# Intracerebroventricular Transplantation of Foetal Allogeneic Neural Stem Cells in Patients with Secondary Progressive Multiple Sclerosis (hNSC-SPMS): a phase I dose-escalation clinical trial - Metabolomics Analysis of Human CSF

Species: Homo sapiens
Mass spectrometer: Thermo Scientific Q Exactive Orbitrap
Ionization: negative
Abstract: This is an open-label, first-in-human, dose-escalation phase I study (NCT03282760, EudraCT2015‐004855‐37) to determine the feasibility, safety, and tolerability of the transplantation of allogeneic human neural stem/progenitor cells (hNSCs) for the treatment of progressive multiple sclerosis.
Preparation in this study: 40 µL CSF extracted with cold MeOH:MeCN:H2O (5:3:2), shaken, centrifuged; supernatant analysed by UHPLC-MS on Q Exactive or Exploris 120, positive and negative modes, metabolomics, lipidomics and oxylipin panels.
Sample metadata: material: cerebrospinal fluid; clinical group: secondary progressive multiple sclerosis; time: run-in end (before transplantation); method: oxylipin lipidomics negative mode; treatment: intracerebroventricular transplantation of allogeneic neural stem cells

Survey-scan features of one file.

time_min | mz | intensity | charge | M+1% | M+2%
0.55 | 256.9641 | 7.6e4 | - | - | -
0.55 | 294.8802 | 7.3e4 | - | - | -
0.55 | 458.8692 | 7.3e4 | - | - | -
0.55 | 308.9054 | 7.2e4 | - | - | -
0.55 | 516.8973 | 6.9e4 | 1 | 43 | 48
0.55 | 596.0103 | 6.7e4 | - | - | -
0.55 | 316.9853 | 6.1e4 | - | - | -
0.55 | 422.8867 | 5.8e4 | - | - | -
0.55 | 247.9111 | 5.2e4 | - | - | -
0.55 | 280.9125 | 5.0e4 | - | - | -
0.55 | 330.9753 | 4.8e4 | - | - | -
0.55 | 230.9087 | 4.7e4 | - | - | -
0.55 | 503.8673 | 4.7e4 | - | - | -
0.55 | 310.9860 | 4.4e4 | - | - | -
0.55 | 302.9140 | 4.4e4 | - | - | -
0.55 | 266.9250 | 4.3e4 | - | - | -
0.55 | 185.0300 | 4.3e4 | - | - | -
0.55 | 378.9073 | 4.1e4 | - | - | -
0.55 | 330.9494 | 3.6e4 | - | - | -
0.55 | 531.0884 | 3.3e4 | - | - | -
0.55 | 210.1243 | 3.1e4 | - | - | -
0.55 | 210.9496 | 2.9e4 | - | - | -
0.55 | 200.9737 | 2.6e4 | - | - | -
0.55 | 261.1357 | 2.6e4 | - | - | -
0.55 | 160.8412 | 2.5e4 | - | - | -
0.56 | 322.9415 | 2.5e5 | 1 | 31 | 32
0.56 | 164.9341 | 2.1e5 | - | - | -
0.56 | 500.9204 | 1.8e5 | 1 | 54 | 58
0.56 | 389.8868 | 1.6e5 | - | - | -
0.56 | 384.9603 | 1.5e5 | - | - | -
0.56 | 136.9390 | 1.3e5 | - | - | -
0.56 | 120.9535 | 1.3e5 | - | - | -
0.56 | 472.9248 | 1.2e5 | 1 | 49 | 56
0.56 | 255.9801 | 1.1e5 | - | - | -
0.56 | 164.9436 | 1.1e5 | - | - | -
0.56 | 421.8881 | 1.0e5 | - | - | -
0.56 | 278.9249 | 1.0e5 | - | - | -
0.56 | 139.9829 | 7.8e4 | - | - | -
0.56 | 289.9493 | 7.8e4 | - | - | -
0.56 | 294.9465 | 7.7e4 | - | - | -
0.56 | 184.9027 | 7.6e4 | - | - | -
0.56 | 426.9189 | 6.5e4 | - | - | -
0.56 | 243.9799 | 6.4e4 | - | - | -
0.56 | 253.9644 | 6.0e4 | - | - | -
0.56 | 398.9757 | 5.9e4 | - | - | -
0.56 | 390.9339 | 5.3e4 | - | - | -
0.56 | 175.9679 | 5.2e4 | - | - | -
0.56 | 260.9178 | 5.2e4 | - | - | -
0.56 | 498.9408 | 4.9e4 | - | - | -
0.56 | 298.8844 | 4.6e4 | - | - | -
0.56 | 229.0202 | 4.4e4 | - | - | -
0.56 | 421.8367 | 4.3e4 | - | - | -
0.56 | 427.9200 | 4.2e4 | - | - | -
0.56 | 459.8707 | 4.0e4 | - | - | -
0.56 | 461.8673 | 3.8e4 | - | - | -
0.56 | 309.9045 | 3.8e4 | - | - | -
0.56 | 401.9503 | 3.7e4 | - | - | -
0.56 | 670.0291 | 3.5e4 | - | - | -
0.56 | 331.0012 | 3.5e4 | - | - | -
0.56 | 392.9147 | 3.4e4 | - | - | -
0.56 | 296.8769 | 3.4e4 | - | - | -
0.56 | 261.0468 | 3.3e4 | - | - | -
0.56 | 287.9698 | 3.2e4 | - | - | -
0.56 | 200.0046 | 2.7e4 | - | - | -
0.56 | 262.9303 | 3.2e5 | 1 | 25 | 57
0.56 | 148.9487 | 3.2e5 | 1 | 12 | 42
0.56 | 284.9955 | 2.2e5 | 1 | 28 | -
0.56 | 307.9072 | 2.2e5 | - | - | -
0.56 | 217.0201 | 1.4e5 | - | - | -
0.56 | 276.9541 | 1.3e5 | - | - | -
0.56 | 216.9688 | 1.0e5 | - | - | -
0.56 | 231.9161 | 9.1e4 | - | - | -
0.56 | 155.9780 | 8.7e4 | - | - | -
0.56 | 385.9618 | 8.4e4 | - | - | -
0.56 | 102.9874 | 6.6e4 | - | - | -
0.56 | 314.9699 | 6.2e4 | - | - | -
0.56 | 269.9595 | 6.2e4 | - | - | -
0.56 | 142.9826 | 5.7e4 | - | - | -
0.56 | 235.9216 | 5.7e4 | - | - | -
0.56 | 305.9275 | 5.1e4 | - | - | -
0.56 | 243.0360 | 5.1e4 | - | - | -
0.56 | 391.8836 | 5.0e4 | - | - | -
0.56 | 297.8783 | 4.8e4 | - | - | -
0.56 | 236.9325 | 4.8e4 | - | - | -
0.56 | 143.0190 | 4.2e4 | - | - | -
0.56 | 159.1861 | 4.2e4 | - | - | -
0.56 | 122.9508 | 4.2e4 | - | - | -
0.56 | 265.8775 | 4.0e4 | - | - | -
0.56 | 247.0311 | 3.5e4 | - | - | -
0.56 | 205.0020 | 3.5e4 | - | - | -
0.56 | 391.9180 | 3.0e4 | - | - | -
0.56 | 172.9934 | 2.5e4 | - | - | -
0.57 | 426.9320 | 1.2e5 | - | - | -
0.57 | 234.9350 | 8.8e4 | - | - | -
0.57 | 279.9119 | 6.4e4 | - | - | -
0.57 | 200.9887 | 5.5e4 | - | - | -
0.57 | 452.9476 | 4.9e4 | - | - | -
0.57 | 173.0118 | 4.7e4 | - | - | -
0.57 | 239.1147 | 4.6e4 | - | - | -
0.57 | 381.9277 | 4.4e4 | - | - | -
0.57 | 230.1508 | 4.1e4 | - | - | -
0.57 | 540.9144 | 3.9e4 | - | - | -
0.57 | 343.8937 | 1.0e5 | - | - | -
0.57 | 259.0787 | 1.0e5 | - | - | -
0.57 | 232.9314 | 8.1e4 | - | - | -
0.57 | 457.8743 | 7.5e4 | - | - | -
0.57 | 338.9673 | 7.0e4 | - | - | -
0.58 | 340.9465 | 3.0e5 | 1 | 28 | 26
0.58 | 292.9744 | 1.7e5 | - | - | -
0.58 | 216.9367 | 1.5e5 | - | - | -
0.58 | 270.9922 | 1.5e5 | - | - | -
0.58 | 440.8837 | 1.2e5 | - | - | -
0.58 | 306.9898 | 8.2e4 | - | - | -
0.58 | 224.9865 | 7.8e4 | - | - | -
0.58 | 285.0078 | 6.8e4 | - | - | -
0.58 | 312.9518 | 5.8e4 | - | - | -
0.58 | 173.0297 | 5.3e4 | - | - | -
0.58 | 219.1247 | 3.4e4 | - | - | -
0.59 | 680.8837 | 2.7e5 | 1 | 38 | -
0.59 | 748.8708 | 2.1e5 | 1 | 34 | -
0.59 | 411.8808 | 1.9e5 | - | - | -
0.59 | 254.9262 | 1.4e5 | - | - | -
0.59 | 406.9670 | 1.4e5 | - | - | -
0.59 | 614.8949 | 1.3e5 | - | - | -
0.59 | 378.9173 | 1.1e5 | - | - | -
0.59 | 242.9433 | 1.1e5 | - | - | -
0.59 | 193.9259 | 1.0e5 | - | - | -
0.59 | 224.0314 | 8.1e4 | - | - | -
0.59 | 338.9795 | 7.7e4 | - | - | -
0.59 | 274.8853 | 7.6e4 | - | - | -
0.59 | 463.0411 | 5.4e4 | - | - | -
0.59 | 326.9032 | 3.1e5 | - | - | -
0.59 | 365.8879 | 2.6e5 | - | - | -
0.59 | 428.9612 | 2.4e5 | - | - | -
0.59 | 329.9016 | 1.8e5 | - | - | -
0.59 | 194.9730 | 1.6e5 | - | - | -
0.59 | 462.8779 | 1.6e5 | - | - | -
0.59 | 258.9157 | 1.6e5 | - | - | -
0.59 | 598.8528 | 1.5e5 | - | - | -
0.59 | 297.9005 | 1.2e5 | - | - | -
0.59 | 433.8750 | 1.2e5 | - | - | -
0.59 | 261.9140 | 1.1e5 | - | - | -
0.59 | 322.9137 | 1.1e5 | - | - | -
0.59 | 328.9038 | 1.0e5 | - | - | -
0.59 | 501.8627 | 9.8e4 | - | - | -
0.59 | 530.8652 | 9.8e4 | - | - | -
0.59 | 514.8920 | 8.0e4 | - | - | -
0.59 | 371.9009 | 7.8e4 | - | - | -
0.59 | 342.8728 | 7.6e4 | - | - | -
0.59 | 464.8781 | 7.2e4 | - | - | -
0.59 | 390.9023 | 6.6e4 | - | - | -
0.59 | 377.0664 | 6.5e4 | - | - | -
0.59 | 446.9045 | 6.5e4 | - | - | -
0.59 | 533.8642 | 6.4e4 | - | - | -
0.59 | 129.9745 | 6.3e4 | - | - | -
0.59 | 239.0146 | 5.9e4 | - | - | -
0.59 | 410.8599 | 5.7e4 | - | - | -
0.59 | 439.8882 | 5.7e4 | - | - | -
0.59 | 171.0014 | 5.4e4 | - | - | -
0.59 | 669.8390 | 5.4e4 | - | - | -
0.59 | 142.9950 | 5.2e4 | - | - | -
0.59 | 278.9711 | 4.2e4 | - | - | -
0.59 | 151.0113 | 4.1e4 | - | - | -
0.59 | 234.1246 | 3.8e4 | - | - | -
0.59 | 392.8953 | 3.8e4 | - | - | -
0.59 | 158.0713 | 3.3e4 | - | - | -
0.59 | 144.0654 | 3.2e4 | - | - | -
0.60 | 292.9868 | 2.9e5 | - | - | -
0.60 | 171.0265 | 2.7e5 | - | - | -
0.60 | 496.9498 | 2.3e5 | - | - | -
0.60 | 307.0024 | 1.6e5 | - | - | -
0.60 | 646.9399 | 1.5e5 | - | - | -
0.60 | 442.9774 | 1.5e5 | - | - | -
0.60 | 224.9988 | 1.2e5 | - | - | -
0.60 | 734.8280 | 1.0e5 | - | - | -
0.60 | 650.8660 | 9.9e4 | - | - | -
0.60 | 465.8760 | 9.7e4 | - | - | -
0.60 | 582.8788 | 9.4e4 | - | - | -
0.60 | 786.8407 | 7.9e4 | - | - | -
0.60 | 532.8672 | 7.7e4 | - | - | -
0.60 | 196.9711 | 7.5e4 | - | - | -
0.60 | 668.8410 | 6.8e4 | - | - | -
0.60 | 736.8287 | 6.2e4 | - | - | -
0.60 | 154.9951 | 6.0e4 | - | - | -
0.60 | 358.9585 | 5.6e4 | - | - | -
0.60 | 671.8962 | 5.4e4 | - | - | -
0.60 | 346.9583 | 4.3e4 | - | - | -
0.60 | 548.8580 | 4.2e4 | - | - | -
0.60 | 494.9331 | 4.0e4 | - | - | -
0.60 | 336.9418 | 3.9e4 | - | - | -
0.60 | 185.0422 | 3.6e4 | - | - | -
0.60 | 564.9369 | 2.6e5 | - | - | -
0.60 | 632.9250 | 2.6e5 | - | - | -
0.60 | 700.9123 | 1.7e5 | - | - | -
0.60 | 688.9982 | 1.1e5 | - | - | -
0.60 | 349.0606 | 1.0e5 | - | - | -
0.60 | 601.8511 | 9.4e4 | - | - | -
0.60 | 666.8399 | 9.0e4 | - | - | -
0.60 | 398.8858 | 6.7e4 | - | - | -
0.60 | 222.0490 | 5.3e4 | - | - | -
0.60 | 630.8849 | 4.0e4 | - | - | -
0.60 | 426.9454 | 3.9e4 | - | - | -
0.61 | 781.8626 | 3.0e5 | - | - | -
0.61 | 747.8688 | 2.2e5 | - | - | -
0.61 | 768.8991 | 1.5e5 | - | - | -
0.61 | 756.9849 | 9.9e4 | - | - | -
0.61 | 417.0479 | 9.9e4 | - | - | -
0.61 | 649.0161 | 9.7e4 | - | - | -
0.61 | 513.0407 | 9.6e4 | - | - | -
0.61 | 714.9273 | 9.2e4 | - | - | -
0.61 | 485.0350 | 9.1e4 | - | - | -
0.61 | 748.3711 | 7.7e4 | - | - | -
0.61 | 304.9479 | 6.6e4 | - | - | -
0.61 | 630.9090 | 5.3e4 | - | - | -
0.61 | 616.8452 | 4.6e4 | - | - | -
0.61 | 550.9208 | 3.8e4 | - | - | -
0.61 | 752.8201 | 3.5e4 | - | - | -
0.61 | 793.3617 | 3.2e5 | 1 | 13 | -
0.61 | 690.8792 | 2.8e5 | - | - | -
0.61 | 759.3679 | 2.5e5 | 2 | 51 | -
0.61 | 725.3740 | 2.0e5 | - | - | -
0.61 | 213.0849 | 1.8e5 | - | - | -
0.61 | 782.3640 | 1.4e5 | - | - | -
0.61 | 766.8534 | 1.4e5 | - | - | -
0.61 | 173.1034 | 1.4e5 | - | - | -
0.61 | 553.0232 | 1.2e5 | - | - | -
0.61 | 621.0102 | 1.1e5 | - | - | -
0.61 | 717.0031 | 9.8e4 | - | - | -
0.61 | 581.0288 | 9.0e4 | - | - | -
0.61 | 445.0544 | 8.0e4 | - | - | -
0.61 | 732.8594 | 7.7e4 | - | - | -
0.61 | 784.9910 | 5.5e4 | - | - | -
0.62 | 390.8912 | 2.3e5 | - | - | -
0.62 | 556.8739 | 1.8e5 | - | - | -
0.62 | 624.8620 | 1.7e5 | - | - | -
0.63 | 244.8878 | 3.1e5 | - | - | -
0.63 | 714.6266 | 3.1e5 | - | - | -
0.63 | 764.5542 | 3.0e5 | - | - | -
0.63 | 654.6714 | 2.9e5 | - | - | -
0.63 | 340.9164 | 2.6e5 | - | - | -
0.63 | 266.8640 | 2.5e5 | - | - | -
0.63 | 334.8515 | 2.5e5 | - | - | -
0.63 | 206.9078 | 2.4e5 | - | - | -
0.63 | 292.8526 | 2.4e5 | - | - | -
0.63 | 332.8545 | 2.2e5 | - | - | -
0.63 | 342.9133 | 2.0e5 | - | - | -
0.63 | 236.8560 | 2.0e5 | - | - | -
0.63 | 604.6539 | 1.7e5 | - | - | -
0.63 | 294.8146 | 1.6e5 | - | - | -
0.63 | 292.8179 | 1.5e5 | - | - | -
0.63 | 776.5790 | 1.1e5 | - | - | -
0.64 | 213.0487 | 3.0e5 | - | - | -
0.64 | 708.5919 | 2.9e5 | - | - | -
0.64 | 264.8669 | 2.8e5 | - | - | -
0.64 | 644.6422 | 2.7e5 | - | - | -
0.64 | 408.7698 | 2.6e5 | - | - | -
0.64 | 272.9289 | 2.5e5 | - | - | -
0.64 | 756.5220 | 2.3e5 | - | - | -
0.64 | 468.7250 | 2.2e5 | - | - | -
0.64 | 594.6712 | 2.1e5 | - | - | -
0.64 | 324.8226 | 2.0e5 | - | - | -
0.64 | 350.8111 | 1.9e5 | - | - | -
0.64 | 516.7888 | 1.6e5 | - | - | -
0.64 | 274.9260 | 1.6e5 | - | - | -
0.64 | 398.8747 | 1.5e5 | - | - | -
0.64 | 214.9699 | 1.4e5 | - | - | -
0.64 | 308.0986 | 1.3e5 | - | - | -
0.64 | 586.6412 | 1.3e5 | - | - | -
0.65 | 526.6835 | 2.9e5 | - | - | -
0.65 | 754.5254 | 2.9e5 | - | - | -
0.65 | 208.9047 | 2.2e5 | - | - | -
0.65 | 594.6249 | 2.2e5 | - | - | -
0.65 | 634.6128 | 2.2e5 | - | - | -
0.65 | 264.9272 | 2.1e5 | - | - | -
0.65 | 700.5592 | 2.0e5 | - | - | -
0.65 | 180.0585 | 1.7e5 | - | - | -
0.65 | 663.5712 | 1.6e5 | - | - | -
0.65 | 629.5768 | 2.7e5 | - | - | -
0.65 | 596.6222 | 2.3e5 | - | - | -
0.65 | 260.9634 | 2.2e5 | - | - | -
0.65 | 564.7191 | 2.0e5 | - | - | -
0.65 | 536.6660 | 1.9e5 | - | - | -
0.65 | 538.6632 | 1.9e5 | - | - | -
0.65 | 633.5931 | 1.8e5 | - | - | -
0.65 | 410.7208 | 1.7e5 | - | - | -
0.65 | 598.5990 | 1.7e5 | - | - | -
0.65 | 575.1064 | 1.6e5 | - | - | -
0.65 | 480.7046 | 1.6e5 | - | - | -
0.65 | 326.8195 | 1.5e5 | - | - | -
0.65 | 352.7621 | 1.4e5 | - | - | -
0.66 | 156.9981 | 3.2e5 | - | - | -
0.66 | 600.5975 | 2.1e5 | - | - | -
0.66 | 670.6845 | 2.0e5 | - | - | -
0.66 | 657.5584 | 1.9e5 | - | - | -
0.66 | 478.7074 | 1.8e5 | - | - | -
0.66 | 296.8006 | 1.7e5 | - | - | -
0.66 | 257.0753 | 1.3e5 | - | - | -
0.66 | 604.6141 | 1.3e5 | - | - | -
0.66 | 260.9507 | 1.1e5 | - | - | -
0.66 | 682.6318 | 1.0e5 | - | - | -
0.66 | 390.8434 | 3.2e5 | - | - | -
0.66 | 320.9345 | 2.6e5 | - | - | -
0.66 | 574.1091 | 2.4e5 | - | - | -
0.66 | 120.9534 | 2.4e5 | - | - | -
0.66 | 252.9011 | 1.9e5 | - | - | -
0.66 | 656.5376 | 1.7e5 | - | - | -
0.66 | 322.8254 | 1.4e5 | - | - | -
0.66 | 662.5727 | 1.4e5 | - | - | -
0.66 | 646.5508 | 1.2e5 | - | - | -
0.66 | 342.7794 | 1.1e5 | - | - | -
0.66 | 322.9318 | 1.0e5 | - | - | -
0.67 | 748.4901 | 2.3e5 | - | - | -
0.67 | 626.5595 | 2.1e5 | - | - | -
0.67 | 692.5271 | 1.9e5 | - | - | -
0.67 | 249.0135 | 1.6e5 | - | - | -
0.67 | 224.8187 | 1.3e5 | - | - | -
0.67 | 624.5842 | 2.9e5 | - | - | -
0.67 | 658.5556 | 2.6e5 | - | - | -
0.67 | 612.7253 | 2.6e5 | - | - | -
0.67 | 292.8066 | 2.1e5 | - | - | -
0.67 | 226.8157 | 2.1e5 | - | - | -
0.67 | 550.7722 | 1.9e5 | - | - | -
0.67 | 624.6745 | 1.9e5 | - | - | -
0.67 | 656.5140 | 1.9e5 | - | - | -
0.67 | 659.5546 | 1.8e5 | - | - | -
0.67 | 400.7379 | 1.8e5 | - | - | -
0.67 | 770.4599 | 1.8e5 | - | - | -
0.67 | 185.9805 | 1.7e5 | - | - | -
0.67 | 704.5086 | 1.7e5 | - | - | -
0.67 | 661.5293 | 1.6e5 | - | - | -
0.67 | 702.5105 | 1.6e5 | - | - | -
0.68 | 588.5711 | 3.2e5 | - | - | -
0.68 | 634.5689 | 2.9e5 | - | - | -
0.68 | 472.6729 | 2.6e5 | - | - | -
0.68 | 711.5014 | 2.3e5 | - | - | -
0.68 | 195.0503 | 2.3e5 | - | - | -
0.68 | 733.4687 | 2.2e5 | - | - | -
0.68 | 599.5992 | 2.2e5 | - | - | -
0.68 | 258.8323 | 2.0e5 | - | - | -
0.68 | 423.0736 | 1.8e5 | - | - | -
0.68 | 614.7218 | 1.7e5 | - | - | -
0.68 | 262.9760 | 1.7e5 | - | - | -
0.68 | 642.5557 | 1.5e5 | - | - | -
0.68 | 631.5510 | 1.2e5 | - | - | -
0.68 | 692.4818 | 3.2e5 | - | - | -
0.68 | 684.4947 | 3.2e5 | - | - | -
0.68 | 318.9375 | 3.1e5 | - | - | -
0.68 | 655.5390 | 2.9e5 | - | - | -
0.68 | 623.5641 | 2.8e5 | - | - | -
0.68 | 501.0862 | 2.7e5 | - | - | -
0.68 | 215.3614 | 2.7e5 | - | - | -
0.68 | 593.5862 | 2.6e5 | - | - | -
0.68 | 741.4804 | 2.5e5 | - | - | -
0.68 | 518.6521 | 2.4e5 | - | - | -
0.68 | 340.7363 | 2.3e5 | - | - | -
0.68 | 638.5177 | 2.2e5 | - | - | -
0.68 | 271.2636 | 2.2e5 | - | - | -
0.68 | 267.2588 | 2.1e5 | - | - | -
0.68 | 681.5247 | 2.1e5 | - | - | -
0.68 | 655.5162 | 2.0e5 | - | - | -
0.68 | 644.5536 | 1.9e5 | - | - | -
0.68 | 797.4165 | 1.9e5 | - | - | -
0.68 | 690.4849 | 1.8e5 | - | - | -
0.68 | 398.6946 | 1.8e5 | - | - | -
0.68 | 728.6435 | 1.7e5 | - | - | -
0.68 | 494.7344 | 1.6e5 | - | - | -
0.68 | 682.5219 | 1.6e5 | - | - | -
0.68 | 672.6804 | 1.6e5 | - | - | -
0.68 | 460.6934 | 1.5e5 | - | - | -
0.68 | 312.7968 | 1.5e5 | - | - | -
0.68 | 598.5565 | 1.5e5 | - | - | -
0.68 | 645.5318 | 1.5e5 | - | - | -
0.68 | 719.1491 | 1.5e5 | - | - | -
0.68 | 392.7065 | 1.4e5 | - | - | -
0.69 | 201.0339 | 3.1e5 | - | - | -
0.69 | 592.5655 | 3.0e5 | - | - | -
0.69 | 110.9246 | 2.9e5 | - | - | -
0.69 | 260.9791 | 2.8e5 | - | - | -
0.69 | 464.6416 | 2.7e5 | - | - | -
0.69 | 530.6314 | 2.7e5 | - | - | -
0.69 | 304.7650 | 2.6e5 | - | - | -
0.69 | 672.5143 | 2.4e5 | - | - | -
0.69 | 657.5131 | 2.4e5 | - | - | -
0.69 | 380.8902 | 2.3e5 | - | - | -
0.69 | 112.9217 | 2.3e5 | - | - | -
0.69 | 268.3443 | 2.2e5 | - | - | -
0.69 | 590.5884 | 1.9e5 | - | - | -
0.69 | 629.5325 | 1.9e5 | - | - | -
0.69 | 739.4843 | 1.8e5 | - | - | -
0.69 | 658.5112 | 1.8e5 | - | - | -
0.69 | 769.4611 | 1.7e5 | - | - | -
0.69 | 346.7272 | 1.7e5 | - | - | -
0.69 | 254.8983 | 1.7e5 | - | - | -
0.69 | 744.4496 | 1.7e5 | - | - | -
0.69 | 214.7053 | 1.7e5 | - | - | -
0.69 | 412.7177 | 1.6e5 | - | - | -
0.69 | 686.4924 | 1.6e5 | - | - | -
0.69 | 752.4368 | 1.5e5 | - | - | -
0.69 | 110.8975 | 1.5e5 | - | - | -
0.69 | 599.5547 | 1.3e5 | - | - | -
